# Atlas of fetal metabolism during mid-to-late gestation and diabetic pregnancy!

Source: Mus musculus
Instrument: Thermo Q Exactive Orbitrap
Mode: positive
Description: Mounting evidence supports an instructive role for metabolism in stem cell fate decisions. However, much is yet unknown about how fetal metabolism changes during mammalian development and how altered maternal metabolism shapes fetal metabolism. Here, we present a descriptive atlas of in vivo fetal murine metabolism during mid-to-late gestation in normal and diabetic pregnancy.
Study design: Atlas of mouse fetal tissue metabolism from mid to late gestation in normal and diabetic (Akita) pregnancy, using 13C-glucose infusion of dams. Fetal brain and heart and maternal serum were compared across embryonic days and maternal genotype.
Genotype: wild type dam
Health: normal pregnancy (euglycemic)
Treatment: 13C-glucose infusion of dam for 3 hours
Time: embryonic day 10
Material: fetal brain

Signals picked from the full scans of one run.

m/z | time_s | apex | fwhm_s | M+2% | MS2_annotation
310.3097 | 91 | 2.7e6 | 35 | - |
338.3409 | 91 | 2.6e6 | 29 | - |
704.5209 | 91 | 2.0e6 | 29 | - |
780.5521 | 91 | 1.8e6 | 17 | - |
384.7713 | 91 | 1.7e6 | 20 | - |
300.1982 | 91 | 1.7e6 | 20 | - |
450.3782 | 91 | 1.4e6 | 26 | - |
830.5680 | 91 | 1.2e6 | 23 | - |
593.5977 | 91 | 1.1e6 | 23 | - |
84.5086 | 91 | 8.8e5 | 26 | - |
81.3941 | 91 | 8.7e5 | 23 | - |
452.3210 | 91 | 8.5e5 | 23 | - |
293.1903 | 91 | 8.3e5 | 26 | - |
714.6044 | 91 | 8.1e5 | 20 | - |
327.3362 | 91 | 7.5e5 | 68 | - |
299.2576 | 91 | 7.0e5 | 23 | - |
282.2212 | 91 | 6.8e5 | 23 | - |
312.3252 | 91 | 5.7e5 | 29 | - |
765.5987 | 91 | 5.5e5 | 26 | - |
718.5365 | 91 | 5.2e5 | 26 | - |
748.5258 | 91 | 4.9e5 | 26 | - |
746.5662 | 91 | 4.7e5 | 23 | - |
728.5212 | 91 | 4.6e5 | 32 | - |
916.5593 | 91 | 4.4e5 | 11 | - |
84.6201 | 91 | 4.1e5 | 26 | - |
341.3156 | 91 | 3.9e5 | 26 | - |
84.3961 | 91 | 3.6e5 | 23 | - |
81.5055 | 91 | 3.6e5 | 29 | - |
85.3957 | 91 | 3.5e5 | 17 | - |
81.6180 | 91 | 3.0e5 | 32 | - |
628.1936 | 91 | 3.0e5 | 14 | - |
87.1752 | 91 | 2.9e5 | 29 | - |
709.5454 | 91 | 2.8e5 | 29 | - |
336.3256 | 91 | 2.7e5 | 23 | - |
451.1629 | 91 | 2.5e5 | 26 | - |
284.2940 | 94 | 1.4e7 | 34 | - |
282.2947 | 94 | 3.1e6 | 32 | - |
591.5810 | 94 | 2.9e6 | 29 | - |
619.6122 | 94 | 2.6e6 | 23 | 17 |
265.2521 | 94 | 2.6e6 | 32 | - |
390.3203 | 94 | 1.3e6 | 20 | 25 |
282.2993 | 94 | 1.2e6 | 32 | - |
563.5133 | 94 | 9.5e5 | 29 | - |
282.2136 | 94 | 9.2e5 | 37 | - |
282.2429 | 94 | 8.6e5 | 26 | - |
282.3040 | 94 | 8.4e5 | 29 | - |
247.2415 | 94 | 7.5e5 | 34 | - |
746.6037 | 94 | 7.1e5 | 29 | - |
373.2941 | 94 | 5.8e5 | 20 | - |
348.3100 | 94 | 5.6e5 | 65 | - |
468.1904 | 94 | 5.4e5 | 23 | - |
564.1940 | 94 | 4.9e5 | 26 | - |
744.5525 | 94 | 4.8e5 | 29 | - |
301.3207 | 94 | 4.7e5 | 34 | - |
394.3520 | 94 | 4.5e5 | 23 | - |
422.3467 | 94 | 4.3e5 | 29 | - |
71.0853 | 94 | 4.3e5 | 26 | - |
564.9039 | 94 | 4.0e5 | 26 | - |
617.5965 | 94 | 3.9e5 | 17 | - |
91.2860 | 94 | 3.3e5 | 26 | - |
362.7584 | 94 | 3.2e5 | 17 | - |
357.2990 | 94 | 3.2e5 | 23 | - |
438.3780 | 94 | 3.0e5 | 35 | - |
444.3314 | 94 | 3.0e5 | 26 | - |
509.2784 | 94 | 3.0e5 | 29 | - |
791.5388 | 94 | 3.0e5 | 26 | - |
72.0438 | 94 | 2.9e5 | 17 | - |
296.2944 | 94 | 2.9e5 | 29 | - |
599.3895 | 94 | 2.9e5 | 14 | - |
640.5864 | 94 | 2.9e5 | 11 | - |
710.5481 | 94 | 2.8e5 | 26 | - |
304.2479 | 94 | 2.7e5 | 44 | - |
544.3628 | 94 | 2.7e5 | 17 | - |
408.3676 | 94 | 2.5e5 | 14 | - |
778.5716 | 94 | 2.2e5 | 37 | - |
282.2784 | 97 | 5.1e8 | 32 | 2 |
563.5499 | 97 | 2.5e8 | 26 | 9 |
280.2631 | 97 | 1.5e8 | 29 | 2 |
561.5345 | 97 | 5.6e7 | 26 | - |
299.3050 | 97 | 2.9e7 | 34 | 2 | C18H39N2O+
297.2894 | 97 | 1.8e7 | 29 | - |
263.2365 | 97 | 4.7e6 | 29 | - | C18H31O+
404.2183 | 97 | 2.4e6 | 26 | 62 |
466.1747 | 97 | 1.2e6 | 20 | - |
703.5739 | 97 | 9.7e5 | 32 | - |
668.4632 | 97 | 9.5e5 | 17 | - |
245.2260 | 97 | 9.3e5 | 26 | - |
70.5689 | 97 | 9.1e5 | 34 | - |
271.2263 | 97 | 8.4e5 | 14 | - |
485.3577 | 97 | 7.6e5 | 20 | - |
283.1542 | 97 | 7.2e5 | 32 | - |
540.5530 | 97 | 5.8e5 | 29 | - |
678.5048 | 97 | 5.6e5 | 20 | - |
295.2737 | 97 | 5.4e5 | 23 | - |
140.8856 | 97 | 5.4e5 | 26 | - |
273.2897 | 97 | 5.2e5 | 29 | - |
725.5297 | 97 | 4.2e5 | 26 | - |
744.5878 | 97 | 4.0e5 | 26 | - |
279.1589 | 97 | 3.9e5 | 32 | - |
589.5654 | 97 | 3.9e5 | 26 | - |
362.2895 | 97 | 3.8e5 | 14 | - |
226.2162 | 97 | 3.8e5 | 20 | - |
283.2336 | 97 | 3.6e5 | 14 | - |
752.5568 | 97 | 3.2e5 | 37 | - |
583.8771 | 97 | 3.1e5 | 23 | - |
304.1746 | 97 | 3.1e5 | 17 | - |
379.2472 | 97 | 3.0e5 | 26 | - |
247.2321 | 97 | 2.9e5 | 17 | - |
70.0651 | 97 | 2.7e5 | 32 | - |
308.2941 | 97 | 2.6e5 | 23 | - |
404.2061 | 99 | 3.9e7 | 23 | 4 | C22H30NO6+
537.5345 | 99 | 3.1e7 | 26 | 6 | C34H69N2O2+
256.2630 | 99 | 2.5e7 | 32 | 1 | Palmitamide, C16H33NO [M+H]+
387.1796 | 99 | 1.0e7 | 23 | 5 |
298.2734 | 99 | 6.9e6 | 23 | - |
278.2475 | 99 | 6.6e6 | 23 | - |
296.2577 | 99 | 5.0e6 | 23 | - |
559.5189 | 99 | 4.8e6 | 23 | - |
243.1825 | 99 | 4.8e6 | 29 | - |
535.5190 | 99 | 3.3e6 | 26 | - |
387.1922 | 99 | 2.0e6 | 26 | 24 |
563.1991 | 99 | 1.2e6 | 32 | - |
403.1745 | 99 | 1.1e6 | 20 | - |
280.2113 | 99 | 8.7e5 | 32 | - |
708.5430 | 99 | 6.9e5 | 29 | - |
270.2421 | 99 | 6.8e5 | 17 | - |
311.3130 | 99 | 6.5e5 | 29 | - |
198.1850 | 99 | 5.0e5 | 32 | - |
83.0850 | 99 | 5.0e5 | 29 | - |
288.2528 | 99 | 4.9e5 | 29 | - |
325.3207 | 99 | 4.7e5 | 40 | - |
755.5396 | 99 | 4.3e5 | 23 | - |
323.3049 | 99 | 4.1e5 | 29 | - |
316.2114 | 99 | 3.9e5 | 18 | - |
330.3360 | 99 | 3.9e5 | 20 | - |
121.0638 | 99 | 3.5e5 | 12 | - |
718.5719 | 99 | 3.0e5 | 29 | - |
507.4885 | 99 | 2.9e5 | 20 | - |
561.3889 | 99 | 2.6e5 | 20 | - |
210.1847 | 99 | 2.4e5 | 23 | - |
316.3203 | 102 | 8.4e6 | 26 | - | C19H42NO2+
316.2839 | 102 | 4.2e6 | 20 | - |
314.2682 | 102 | 3.2e6 | 20 | - |
294.2422 | 102 | 2.8e6 | 23 | - |
419.1692 | 102 | 2.8e6 | 20 | - | C22H27O8+
282.4055 | 102 | 2.7e6 | 23 | - |
285.2973 | 102 | 2.5e6 | 34 | - |
228.2318 | 102 | 2.3e6 | 23 | - |
509.5031 | 102 | 2.2e6 | 23 | - |
420.2009 | 102 | 2.0e6 | 20 | - |
436.1956 | 102 | 1.9e6 | 20 | - |
219.1869 | 102 | 1.2e6 | 20 | - |
282.3410 | 102 | 1.1e6 | 23 | - |
310.2368 | 102 | 9.9e5 | 20 | - |
481.4720 | 102 | 9.7e5 | 20 | - |
280.3890 | 102 | 8.2e5 | 20 | - |
563.6871 | 102 | 7.8e5 | 23 | - |
328.2475 | 102 | 7.6e5 | 20 | - |
280.3108 | 102 | 7.3e5 | 23 | - |
267.1220 | 102 | 5.6e5 | 26 | - |
242.1746 | 102 | 5.2e5 | 32 | - |
283.3305 | 102 | 5.1e5 | 20 | - |
296.1849 | 102 | 5.1e5 | 15 | - |
326.2531 | 102 | 4.3e5 | 9 | - |
308.2213 | 102 | 4.3e5 | 20 | - |
272.1853 | 102 | 3.9e5 | 15 | - |
358.3672 | 102 | 3.8e5 | 26 | - |
564.9150 | 102 | 3.3e5 | 26 | - |
72.0440 | 102 | 3.1e5 | 18 | - |
191.1639 | 102 | 3.0e5 | 12 | - |
212.2005 | 102 | 3.0e5 | 26 | - |
331.2837 | 102 | 2.8e5 | 62 | - |
288.1600 | 102 | 2.4e5 | 18 | - |
384.2954 | 102 | 2.4e5 | 17 | - |
288.2890 | 105 | 3.0e7 | 23 | 2 |
283.1170 | 105 | 1.4e6 | 20 | - |
312.2525 | 105 | 1.3e6 | 23 | - |
511.5191 | 105 | 1.3e6 | 29 | - |
524.3700 | 105 | 1.1e6 | 23 | - |
200.2006 | 105 | 1.1e6 | 29 | - |
180.1591 | 105 | 8.8e5 | 12 | - |
401.1587 | 105 | 8.6e5 | 18 | - |
276.2320 | 105 | 8.0e5 | 23 | - |
292.2265 | 105 | 6.9e5 | 20 | - |
330.2631 | 105 | 6.3e5 | 20 | - |
282.2341 | 105 | 5.7e5 | 18 | - |
300.2892 | 105 | 4.9e5 | 29 | - |
418.1853 | 105 | 4.6e5 | 26 | - |
292.2394 | 105 | 4.2e5 | 18 | - |
544.3392 | 105 | 4.0e5 | 18 | - |
309.2261 | 105 | 3.7e5 | 15 | - |
184.1693 | 105 | 3.6e5 | 32 | - |
227.1637 | 105 | 2.8e5 | 18 | - |
355.2837 | 105 | 2.5e5 | 17 | - |
258.2787 | 108 | 6.7e6 | 20 | - |
163.1326 | 108 | 2.4e6 | 18 | - |
496.3387 | 108 | 2.2e6 | 23 | - | LPC 16:0, C24H50NO7P [M+H]+
282.3339 | 108 | 1.9e6 | 34 | - |
186.1487 | 108 | 1.2e6 | 15 | - |
520.3389 | 108 | 6.2e5 | 20 | - |
282.2477 | 108 | 5.7e5 | 29 | - |
326.2319 | 108 | 2.7e5 | 12 | - |
522.3548 | 108 | 2.6e5 | 20 | - |
215.1275 | 108 | 2.4e5 | 17 | - |
272.2578 | 108 | 2.2e5 | 29 | - |
230.2475 | 111 | 1.5e7 | 17 | - |
241.1906 | 111 | 7.1e6 | 15 | - |
172.1330 | 111 | 3.8e6 | 17 | - |
212.1642 | 111 | 7.5e5 | 17 | - |
280.1361 | 111 | 5.5e5 | 20 | - |
301.2843 | 111 | 4.8e5 | 15 | - |
264.2085 | 111 | 4.2e5 | 15 | - |
109.1013 | 111 | 3.7e5 | 26 | - |
155.1063 | 111 | 3.5e5 | 23 | - |
344.2270 | 111 | 3.4e5 | 12 | - |
210.1485 | 111 | 2.7e5 | 15 | - |
619.1626 | 111 | 2.3e5 | 15 | - |
244.1908 | 111 | 2.3e5 | 17 | - |
229.1907 | 114 | 2.8e6 | 12 | - |
282.1510 | 114 | 1.9e6 | 17 | - |
282.2654 | 114 | 1.8e6 | 43 | - |
135.1015 | 114 | 1.7e6 | 11 | - |
190.1436 | 114 | 1.5e6 | 11 | - |
221.1695 | 114 | 1.1e6 | 23 | - |
170.1537 | 114 | 7.2e5 | 17 | - |
158.1174 | 114 | 5.9e5 | 24 | - |
343.2948 | 114 | 4.9e5 | 17 | - |
188.1643 | 114 | 3.8e5 | 9 | - |
315.1331 | 114 | 3.6e5 | 17 | - |
434.1801 | 114 | 2.9e5 | 11 | - |
182.1539 | 114 | 2.7e5 | 32 | - |
224.1642 | 114 | 2.6e5 | 12 | - |
192.1592 | 117 | 2.3e8 | 11 | - | Triisopropanolamine, C9H21NO3 [M+H]+
302.1955 | 117 | 3.5e6 | 9 | - |
174.1487 | 117 | 2.5e6 | 14 | - |
215.1751 | 117 | 9.6e5 | 11 | - |
256.1749 | 117 | 9.3e5 | 9 | - |
88.0752 | 117 | 8.0e5 | 11 | - |
282.4096 | 117 | 7.2e5 | 14 | - |
285.2887 | 117 | 5.5e5 | 43 | - |
193.1557 | 117 | 5.3e5 | 9 | - |
185.1170 | 117 | 3.0e5 | 15 | - |
228.1592 | 117 | 2.5e5 | 15 | - |
201.1595 | 120 | 5.2e7 | 11 | - |
184.1331 | 120 | 4.2e6 | 11 | - | C10H18NO2+
256.1304 | 120 | 3.1e6 | 11 | - |
160.1330 | 120 | 1.6e6 | 12 | - | C8H18NO2+
223.1413 | 120 | 1.5e6 | 9 | - |
247.1661 | 120 | 1.5e6 | 11 | - |
156.1381 | 120 | 8.8e5 | 15 | - |
202.1436 | 120 | 4.6e5 | 21 | - |
142.1225 | 120 | 3.5e5 | 53 | - |
277.0835 | 120 | 3.4e5 | 9 | - |
202.1566 | 120 | 3.3e5 | 9 | - |
143.1065 | 120 | 2.7e5 | 27 | - |
138.1275 | 120 | 2.7e5 | 12 | - |
167.1064 | 120 | 2.7e5 | 18 | - |
139.1115 | 120 | 2.7e5 | 9 | - |
200.1450 | 123 | 2.5e6 | 24 | - |
640.5864 | 123 | 3.5e5 | 24 | - |
280.2157 | 123 | 2.5e5 | 18 | - |
381.2967 | 126 | 9.7e5 | 49 | - |
304.2603 | 126 | 8.8e5 | 24 | - |
192.0868 | 126 | 5.6e5 | 18 | - |
385.3417 | 126 | 5.2e5 | 46 | - |
114.0915 | 126 | 4.1e5 | 27 | - |
313.3206 | 126 | 3.8e5 | 52 | - |
283.4066 | 126 | 2.8e5 | 30 | - |
342.3106 | 126 | 2.6e5 | 81 | - |
124.0869 | 126 | 2.2e5 | 33 | - |
146.1174 | 129 | 2.6e5 | 25 | - | C7H16NO2+
198.0524 | 132 | 4.9e6 | 22 | - |
181.0258 | 132 | 2.6e6 | 22 | - |
118.0864 | 132 | 7.9e5 | 27 | - | C5H12NO2+
462.2970 | 132 | 3.9e5 | 16 | - |
222.0523 | 132 | 3.8e5 | 31 | - |
192.0908 | 132 | 3.4e5 | 31 | - |
353.2655 | 132 | 2.7e5 | 40 | - |
192.0687 | 132 | 2.5e5 | 56 | - |
282.2220 | 135 | 6.9e5 | 21 | - |
208.1542 | 135 | 3.9e5 | 38 | - |
170.1174 | 138 | 6.3e5 | 56 | - |
282.3991 | 138 | 3.5e5 | 16 | - |
173.1284 | 138 | 2.4e5 | 31 | - |
298.0963 | 141 | 1.0e6 | 41 | 9 |
282.4077 | 144 | 3.8e5 | 19 | - |
223.1173 | 150 | 2.7e5 | 44 | - |
123.0554 | 154 | 2.5e6 | 25 | - | C6H6N2O [M+H]+
202.1799 | 154 | 1.8e6 | 38 | - |
246.1696 | 154 | 8.4e5 | 50 | - |
244.2631 | 154 | 2.6e5 | 66 | - |
153.0657 | 160 | 8.3e5 | 35 | - | C7H8N2O2 [M+H]+
144.9820 | 160 | 2.4e5 | 50 | - |
188.1280 | 166 | 9.0e5 | 60 | - |
234.0767 | 169 | 7.4e5 | 194 | - |
104.0709 | 172 | 1.1e6 | 164 | - |
232.1541 | 179 | 4.9e6 | 51 | - | C11H22NO4+
234.1607 | 182 | 2.0e6 | 51 | 13 |
282.1542 | 185 | 2.5e5 | 16 | - |
268.1035 | 207 | 8.3e5 | 41 | 10 | C10H13N5O4 [M+H]+
220.1176 | 211 | 9.3e6 | 54 | 1 | pantothenic acid, C9H17NO5 [M+H]+
242.0995 | 211 | 9.0e5 | 45 | - |
136.0617 | 223 | 2.4e6 | 32 | 2 |
218.1384 | 226 | 2.1e6 | 48 | 4 |
114.0664 | 233 | 2.5e6 | 35 | - |
132.0655 | 233 | 7.5e5 | 48 | 8 | C5H10NO3+
144.0654 | 233 | 2.4e5 | 48 | - |
158.1174 | 239 | 8.7e5 | 38 | - |
166.0860 | 242 | 2.2e7 | 25 | - | C9H12NO2+
120.0809 | 242 | 2.5e6 | 25 | - | C8H10N+
377.1732 | 242 | 3.4e5 | 25 | - |
184.1178 | 249 | 7.6e5 | 29 | - |
189.0731 | 249 | 4.9e5 | 32 | - |
137.0807 | 252 | 2.5e6 | 26 | 1 |
154.1072 | 252 | 9.4e5 | 26 | - |
88.0762 | 255 | 1.3e6 | 16 | - |
144.1018 | 265 | 2.2e6 | 33 | - | C7H14NO2+
137.0457 | 265 | 3.7e5 | 26 | - |
228.0974 | 265 | 3.3e5 | 33 | 7 |
362.0852 | 265 | 2.6e5 | 36 | 11 |
132.1177 | 265 | 2.3e5 | 13 | - |
132.1018 | 268 | 2.5e7 | 42 | - |
343.1890 | 268 | 3.7e5 | 45 | - |
209.0917 | 271 | 7.6e5 | 26 | - |
162.0759 | 275 | 5.1e5 | 36 | 23 | Glutamic acid gamma methyl ester, C6H11NO4 [M+H]+
204.1987 | 275 | 4.7e5 | 17 | - |
204.0937 | 275 | 3.5e5 | 20 | - |
132.1412 | 275 | 2.5e5 | 26 | - |
204.1228 | 278 | 5.4e7 | 32 | - | C9H18NO4+
206.1294 | 278 | 2.1e7 | 32 | 1 |
121.0721 | 278 | 3.4e6 | 16 | - |
86.0969 | 285 | 8.0e5 | 36 | - |
118.1216 | 285 | 6.3e5 | 22 | - |
118.0812 | 285 | 4.7e5 | 22 | - |
118.0694 | 285 | 4.1e5 | 35 | - |
132.1181 | 285 | 3.0e5 | 26 | - |
118.0718 | 288 | 1.3e6 | 16 | - |
118.0992 | 288 | 9.8e5 | 29 | - |
118.0898 | 288 | 5.5e5 | 32 | - |
133.0316 | 288 | 4.5e5 | 10 | - |
204.0451 | 288 | 4.5e5 | 36 | - |
204.0898 | 288 | 4.5e5 | 36 | - |
204.2018 | 288 | 3.3e5 | 29 | - |
118.0775 | 288 | 2.8e5 | 29 | - |
132.0848 | 288 | 2.5e5 | 42 | - |
118.0519 | 291 | 1.3e6 | 16 | - |
118.0819 | 291 | 7.9e5 | 22 | 3 |
204.1529 | 291 | 4.6e5 | 36 | - |
118.0864 | 294 | 1.1e8 | 32 | - |
112.0508 | 294 | 3.1e5 | 58 | - |
150.0582 | 297 | 1.8e7 | 29 | 5 | Methionine, C5H11NO2S [M+H]+
248.1488 | 297 | 2.9e6 | 32 | 16 | CAR 4:0;O, C11H21NO5 [M+H]+
121.0720 | 297 | 1.5e6 | 13 | - |
118.1003 | 297 | 1.5e6 | 29 | - |
118.0725 | 297 | 1.4e6 | 22 | - |
118.0522 | 297 | 1.3e6 | 29 | - |
118.1196 | 297 | 9.3e5 | 32 | - |
119.0835 | 297 | 3.8e5 | 25 | - |
235.1648 | 297 | 3.0e5 | 25 | - |
118.0950 | 297 | 2.4e5 | 22 | - |
118.0921 | 297 | 2.4e5 | 35 | - |
119.0897 | 301 | 6.1e6 | 32 | 1 |
133.0317 | 301 | 1.2e6 | 22 | 5 |
118.0536 | 301 | 5.6e5 | 22 | - |
118.1042 | 301 | 3.6e5 | 22 | - |
118.0749 | 301 | 3.1e5 | 22 | - |
361.1454 | 301 | 2.7e5 | 32 | - |
118.1205 | 304 | 1.1e6 | 29 | - |
189.0868 | 304 | 2.7e5 | 35 | - |
188.0704 | 307 | 1.0e6 | 25 | - |
118.1016 | 307 | 6.2e5 | 13 | - |
205.0969 | 310 | 2.5e6 | 29 | - | C11H13N2O2+
134.1175 | 310 | 2.4e6 | 32 | - |
148.0603 | 310 | 9.6e5 | 32 | 8 |
138.0548 | 313 | 1.0e6 | 29 | 3 |
139.0500 | 313 | 4.7e5 | 29 | - |
350.1025 | 316 | 8.5e5 | 16 | 5 |
315.1577 | 316 | 3.8e5 | 57 | 6 |
332.1461 | 320 | 5.6e5 | 19 | - |
405.1414 | 320 | 4.8e5 | 19 | - |
157.0606 | 320 | 4.4e5 | 29 | 4 |
201.0520 | 323 | 8.8e6 | 22 | 1 |
223.0338 | 323 | 1.2e6 | 32 | - |
304.1149 | 323 | 1.1e6 | 22 | - |
401.0964 | 323 | 8.7e5 | 16 | 3 |
423.0782 | 323 | 8.4e5 | 22 | 3 |
218.0784 | 323 | 5.5e5 | 22 | - |
434.1211 | 323 | 4.6e5 | 29 | 5 |
190.1072 | 323 | 3.0e5 | 308 | - |
148.0966 | 326 | 1.1e6 | 25 | - |
318.1305 | 329 | 3.7e6 | 19 | 2 |
194.0844 | 329 | 5.1e5 | 156 | 5 | C7H16NO3S+
244.0926 | 329 | 2.4e5 | 29 | - |
104.0709 | 332 | 1.6e6 | 64 | - |
329.1732 | 332 | 5.9e5 | 22 | 5 |
212.0907 | 332 | 4.2e5 | 32 | - |
118.0723 | 332 | 3.0e5 | 13 | - |
330.1304 | 332 | 2.5e5 | 19 | - |
175.0711 | 332 | 2.5e5 | 25 | 11 |
282.1190 | 332 | 2.4e5 | 22 | - |
